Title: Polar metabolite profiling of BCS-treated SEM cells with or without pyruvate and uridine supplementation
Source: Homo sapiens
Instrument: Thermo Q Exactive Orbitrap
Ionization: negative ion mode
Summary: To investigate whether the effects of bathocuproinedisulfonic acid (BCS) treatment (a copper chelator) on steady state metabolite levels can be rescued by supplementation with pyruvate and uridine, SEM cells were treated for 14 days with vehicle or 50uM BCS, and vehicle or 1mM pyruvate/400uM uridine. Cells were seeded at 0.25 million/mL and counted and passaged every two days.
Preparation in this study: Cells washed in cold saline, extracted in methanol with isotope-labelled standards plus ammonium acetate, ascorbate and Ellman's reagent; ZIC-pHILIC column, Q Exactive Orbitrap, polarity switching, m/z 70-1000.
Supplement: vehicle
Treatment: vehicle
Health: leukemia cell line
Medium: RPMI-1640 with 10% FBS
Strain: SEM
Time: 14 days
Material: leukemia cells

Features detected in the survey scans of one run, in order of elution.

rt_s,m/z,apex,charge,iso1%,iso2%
641,201.038,3.4e5,-,-,-
641,239.077,2.0e5,-,-,-
641,363.074,1.4e5,-,-,-
641,125.024,1.4e5,-,-,-
641,177.004,1.3e5,-,-,-
641,170.993,1.1e5,-,-,-
641,219.036,7.2e4,-,-,-
641,229.035,6.6e4,-,-,-
641,166.044,6.2e4,-,-,-
642,395.064,2.6e5,-,-,-
642,359.119,2.6e5,-,-,-
642,397.079,1.3e5,1,11,-
642,373.022,7.6e4,-,-,-
642,347.025,6.8e4,-,-,-
642,394.068,6.2e4,-,-,-
643,317.032,1.2e6,1,10,-
643,161.045,9.4e5,1,7,-
643,115.076,7.6e5,-,-,-
643,316.036,3.0e5,-,-,-
643,259.022,2.5e5,-,-,-
643,277.033,1.9e5,-,-,-
643,283.029,1.7e5,-,-,-
643,365.053,1.7e5,-,-,-
643,367.105,1.5e5,1,10,-
643,163.061,1.3e5,-,-,-
643,215.033,1.2e5,-,-,-
643,221.060,1.2e5,-,-,-
643,133.054,9.6e4,-,-,-
643,93.001,8.6e4,-,-,-
643,225.061,8.3e4,-,-,-
643,93.019,8.3e4,-,-,-
643,198.000,7.4e4,-,-,-
643,285.018,7.0e4,-,-,-
643,395.027,6.6e4,-,-,-
643,254.913,6.5e4,-,-,-
644,321.063,1.1e6,1,10,12
644,351.038,3.0e5,-,-,-
644,320.067,2.3e5,-,-,-
644,71.014,3.4e5,-,-,-
644,299.015,2.2e5,-,-,-
644,236.988,2.2e5,1,3,-
644,216.928,1.6e5,-,-,-
644,174.947,1.3e5,-,-,-
644,332.030,1.2e5,-,-,-
644,314.965,1.1e5,-,-,-
644,141.019,9.9e4,-,-,-
644,308.992,8.3e4,-,-,-
644,273.072,8.2e4,-,-,-
644,100.985,7.8e4,-,-,-
644,159.030,7.8e4,-,-,-
644,350.041,7.6e4,-,-,-
644,81.046,6.7e4,-,-,-
644,126.020,5.7e4,-,-,-
646,275.021,6.5e5,1,8,-
646,333.027,4.5e5,-,-,-
646,309.046,3.4e5,-,-,-
646,307.030,2.4e5,-,-,-
646,197.976,1.9e5,-,-,-
646,315.016,1.8e5,1,12,-
646,274.025,1.7e5,-,-,-
646,319.011,1.0e5,-,-,-
646,132.973,8.7e4,-,-,-
646,176.936,8.3e4,-,-,-
646,139.003,6.4e4,-,-,-
646,314.020,5.7e4,-,-,-
647,133.009,2.0e5,-,-,-
647,303.035,1.1e5,1,19,41
647,116.983,9.7e4,-,-,-
647,194.946,7.8e4,-,-,-
647,133.021,7.3e4,-,-,-
647,193.035,5.7e4,-,-,-
649,78.959,2.1e5,-,-,-
649,178.992,8.3e4,-,-,-
649,103.040,6.2e4,-,-,-
650,294.983,6.8e4,-,-,-
650,168.991,4.3e5,-,-,-
650,321.047,7.1e4,-,-,-
652,395.968,7.6e5,1,10,-
652,380.064,6.4e5,1,12,-
652,396.960,4.0e5,-,-,-
652,257.981,2.0e5,1,17,19
652,349.022,4.7e5,1,15,-
652,197.977,2.3e5,-,-,-
652,389.017,1.4e5,-,-,-
652,348.026,1.1e5,-,-,-
652,404.027,9.4e4,-,-,-
652,198.059,9.1e4,-,-,-
652,348.956,6.7e4,-,-,-
652,125.002,6.7e4,-,-,-
652,154.003,6.5e4,-,-,-
652,74.025,5.8e4,-,-,-
653,425.038,4.9e5,-,-,-
653,445.053,1.4e5,1,11,-
653,393.012,1.1e5,-,-,-
653,108.004,1.9e5,-,-,-
653,424.040,1.4e5,-,-,-
653,408.030,9.3e4,-,-,-
653,187.061,7.6e4,-,-,-
653,163.113,7.0e4,-,-,-
653,249.061,6.5e4,-,-,-
